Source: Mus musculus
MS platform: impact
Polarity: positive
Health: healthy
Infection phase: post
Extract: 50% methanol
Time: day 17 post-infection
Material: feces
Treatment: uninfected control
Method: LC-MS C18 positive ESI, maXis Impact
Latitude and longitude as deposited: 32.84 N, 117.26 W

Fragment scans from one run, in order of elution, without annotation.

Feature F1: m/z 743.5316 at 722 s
409.271/85% 438.293/89%
447.296/74% 467.313/100%
496.334/81% 505.336/72%
525.355/71% 621.422/71%
679.464/64% 737.506/72%

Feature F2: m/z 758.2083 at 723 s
117.097/100% 431.283/71%
438.293/82% 447.295/78%
460.305/100% 467.312/71%
489.326/78% 496.334/77%
518.347/87% 737.507/72%

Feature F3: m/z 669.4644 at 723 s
226.956/35% 496.332/29%
533.353/27% 665.962/42%
666.211/100% 666.460/86%
666.713/60% 666.952/42%
667.210/39% 667.451/39%

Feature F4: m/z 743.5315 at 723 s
409.270/84% 438.291/100%
447.295/90% 467.313/100%
496.334/87% 505.336/74%
525.354/82% 621.420/75%
679.463/79% 737.505/86%

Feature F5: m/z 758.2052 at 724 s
117.097/93% 175.137/68%
431.285/87% 438.292/83%
447.297/68% 460.303/78%
467.315/100% 489.325/89%
496.332/71% 518.345/77%

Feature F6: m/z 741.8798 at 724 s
380.250/62% 409.271/93%
438.290/95% 447.295/74%
467.312/100% 496.333/91%
505.338/61% 525.354/76%
621.418/63% 737.507/65%

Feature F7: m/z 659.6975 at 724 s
175.138/5% 424.275/4%
453.297/4% 482.314/5%
504.329/7% 540.359/6%
656.196/8% 656.445/7%
656.693/6% 659.697/100%

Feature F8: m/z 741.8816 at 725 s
380.250/61% 409.270/70%
438.292/95% 447.297/82%
467.313/100% 496.333/88%
525.356/75% 621.422/61%
679.463/71% 737.504/75%

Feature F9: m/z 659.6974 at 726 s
226.957/5% 424.273/6%
467.311/5% 482.317/6%
504.333/5% 540.357/6%
656.190/5% 656.443/5%
656.685/5% 659.696/100%

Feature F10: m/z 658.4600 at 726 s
117.096/46% 216.925/41%
388.248/37% 395.257/47%
409.271/50% 417.272/38%
525.357/50% 656.190/100%
656.442/41% 656.695/38%

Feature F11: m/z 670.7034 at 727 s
117.096/5% 417.270/3%
431.285/4% 438.292/4%
482.319/3% 496.333/5%
505.327/4% 534.342/3%
667.438/4% 670.705/100%

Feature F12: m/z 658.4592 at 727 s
117.096/82% 233.179/76%
410.258/74% 431.284/84%
446.292/75% 468.302/68%
525.355/89% 655.937/95%
656.197/96% 656.442/100%

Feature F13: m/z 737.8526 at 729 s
117.096/87% 389.253/72%
409.269/82% 438.291/97%
447.295/91% 467.312/100%
496.333/71% 505.337/75%
563.379/79% 679.462/70%

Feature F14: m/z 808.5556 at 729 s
157.128/5% 175.139/4%
438.291/6% 446.288/5%
467.312/6% 475.309/5%
504.329/5% 533.352/5%
563.377/4% 808.556/100%

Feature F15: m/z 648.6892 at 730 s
388.246/7% 409.269/6%
467.311/5% 482.816/5%
525.350/6% 533.349/6%
645.179/8% 645.427/7%
646.932/6% 648.687/100%

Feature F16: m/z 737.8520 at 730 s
117.096/100% 175.137/73%
409.270/79% 438.291/85%
447.294/88% 467.310/79%
496.332/75% 505.337/69%
563.379/70% 679.460/68%

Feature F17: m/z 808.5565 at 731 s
117.096/5% 175.137/4%
409.272/4% 438.290/4%
475.309/5% 505.336/4%
562.368/4% 621.418/5%
795.539/4% 808.555/100%

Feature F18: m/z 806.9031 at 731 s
117.096/100% 175.138/56%
409.267/42% 438.293/44%
446.288/50% 447.297/57%
496.336/51% 504.331/55%
533.346/43% 679.462/43%

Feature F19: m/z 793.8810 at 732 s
117.096/5% 175.137/4%
424.277/4% 453.296/5%
511.337/5% 569.379/5%
744.844/7% 745.183/9%
745.516/7% 793.882/100%

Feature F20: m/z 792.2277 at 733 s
117.096/48% 175.138/51%
438.293/40% 453.294/47%
496.333/43% 511.338/47%
744.849/82% 745.176/100%
745.515/83% 745.851/40%

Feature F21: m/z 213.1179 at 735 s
131.068/3% 173.098/12%
213.118/100%

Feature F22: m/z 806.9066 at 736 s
117.097/100% 157.126/69%
175.139/85% 226.955/60%
389.252/63% 463.289/46%
475.312/61% 496.330/57%
695.471/45% 795.529/60%
